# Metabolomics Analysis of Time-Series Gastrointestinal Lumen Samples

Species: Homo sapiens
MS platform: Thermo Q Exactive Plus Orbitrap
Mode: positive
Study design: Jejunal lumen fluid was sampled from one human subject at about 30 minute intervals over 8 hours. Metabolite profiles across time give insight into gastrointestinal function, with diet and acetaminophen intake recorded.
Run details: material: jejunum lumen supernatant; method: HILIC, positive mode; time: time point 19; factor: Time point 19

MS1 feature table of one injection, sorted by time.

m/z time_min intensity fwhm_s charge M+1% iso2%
77.0387 9.33 1.8e6 7 - - -
214.0999 9.33 1.0e6 34 - - -
276.1198 9.33 1.7e5 3 - - -
305.1463 9.33 1.3e5 2 - - -
335.1569 9.34 1.9e5 2 - - -
281.6594 9.34 1.8e5 2 - - -
116.1073 9.34 9.9e5 7 - - -
88.1123 9.34 7.2e5 4 1 3 -
357.1391 9.34 3.4e5 2 - - -
212.0654 9.34 3.0e5 2 - - -
253.1301 9.35 3.4e5 5 - - -
214.0314 9.36 6.4e5 6 - - -
523.1453 9.36 1.8e5 5 - - -
78.0422 9.36 1.5e5 13 - - -
360.1511 9.37 1.2e6 4 1 14 -
388.1825 9.37 1.1e6 6 1 14 -
189.1604 9.37 9.7e5 3 1 9 -
246.1823 9.37 3.1e5 7 - - -
479.1812 9.37 2.8e5 4 - - -
707.2233 9.37 2.7e5 3 - - -
413.7641 9.37 2.6e5 4 2 56 -
91.0584 9.37 2.5e5 10 - - -
367.1114 9.37 1.8e5 6 - - -
89.0600 9.37 1.5e5 6 - - -
338.1833 9.37 1.9e6 3 1 16 -
89.1075 9.37 5.3e5 1 - - -
339.0670 9.37 2.6e5 7 - - -
361.0487 9.37 1.4e5 7 - - -
388.2565 9.38 1.0e6 3 1 19 -
274.1881 9.38 4.7e5 4 - - -
119.0534 9.38 2.0e5 7 - - -
74.1082 9.39 2.1e5 3 - - -
257.0753 9.39 2.0e5 3 - - -
100.1123 9.40 5.3e5 10 - - -
235.0935 9.40 3.8e5 3 - - -
226.0802 9.41 1.4e5 2 - - -
214.0340 9.41 6.3e5 6 - - -
439.1435 9.41 1.5e5 4 - - -
181.0281 9.42 9.2e5 15 - - -
163.0719 9.42 2.3e5 3 - - -
262.1044 9.42 1.6e5 2 - - -
503.7527 9.42 1.5e5 1 2 55 -
136.0577 9.42 1.4e5 8 - - -
284.0862 9.42 1.3e5 2 - - -
135.1019 9.42 3.6e5 2 - - -
203.0101 9.42 1.7e5 13 - - -
214.0676 9.42 1.4e5 9 - - -
142.0042 9.43 1.9e5 7 - - -
418.1945 9.43 1.5e5 3 - - -
83.0606 9.44 7.6e5 18 - - -
88.1123 9.44 5.8e5 4 - - -
256.0912 9.45 8.1e5 3 - - -
100.1123 9.45 4.9e5 6 1 5 -
275.1358 9.45 4.3e5 2 - - -
297.1179 9.45 2.5e5 2 - - -
137.0641 9.45 2.0e6 11 - - -
90.0916 9.45 1.1e6 10 - - -
310.1770 9.45 4.6e5 4 1 17 -
340.1238 9.45 2.9e5 3 - - -
318.1418 9.45 2.0e5 3 - - -
217.0826 9.45 1.7e5 3 - - -
227.1145 9.46 1.3e6 3 1 9 -
479.1811 9.46 3.3e5 3 - - -
246.1822 9.46 2.8e5 3 - - -
523.1451 9.46 2.2e5 2 - - -
360.1511 9.47 2.1e6 2 1 16 -
388.1824 9.47 1.5e6 2 1 14 -
60.0448 9.47 6.1e5 6 - - -
381.0805 9.47 6.0e5 3 1 17 -
453.2105 9.47 1.9e5 6 - - -
397.2387 9.47 1.5e5 3 - - -
214.1487 9.49 6.5e5 2 - - -
88.1123 9.49 6.3e5 3 1 6 -
276.1198 9.49 4.7e5 3 - - -
298.1020 9.49 3.6e5 2 - - -
224.2013 9.49 1.4e5 9 - - -
118.0654 9.50 2.1e6 8 - - -
116.1073 9.50 8.7e5 16 - - -
235.0933 9.50 2.1e5 2 - - -
256.0913 9.51 4.6e5 3 - - -
118.0656 9.52 1.9e6 3 - - -
91.0584 9.52 1.6e5 5 - - -
647.3306 9.52 1.4e5 7 3 64 -
215.0645 9.52 1.3e5 2 - - -
164.1368 9.52 1.3e5 11 - - -
102.1280 9.53 2.1e6 3 - - -
100.1123 9.53 5.4e5 5 - - -
193.0824 9.53 3.4e5 2 - - -
90.0916 9.53 1.1e6 3 - - -
101.0793 9.53 4.7e5 36 - - -
214.1508 9.53 4.4e5 3 - - -
74.0984 9.53 3.0e5 2 - - -
646.6631 9.54 3.0e5 7 3 78 -
283.1021 9.54 2.8e5 3 - - -
261.1202 9.54 2.1e5 3 - - -
88.1123 9.55 6.2e5 19 - - -
507.7734 9.55 2.5e5 5 2 46 -
156.0773 9.56 1.8e6 4 1 7 -
183.0907 9.56 8.8e5 4 - - -
115.1030 9.56 5.1e5 4 - - -
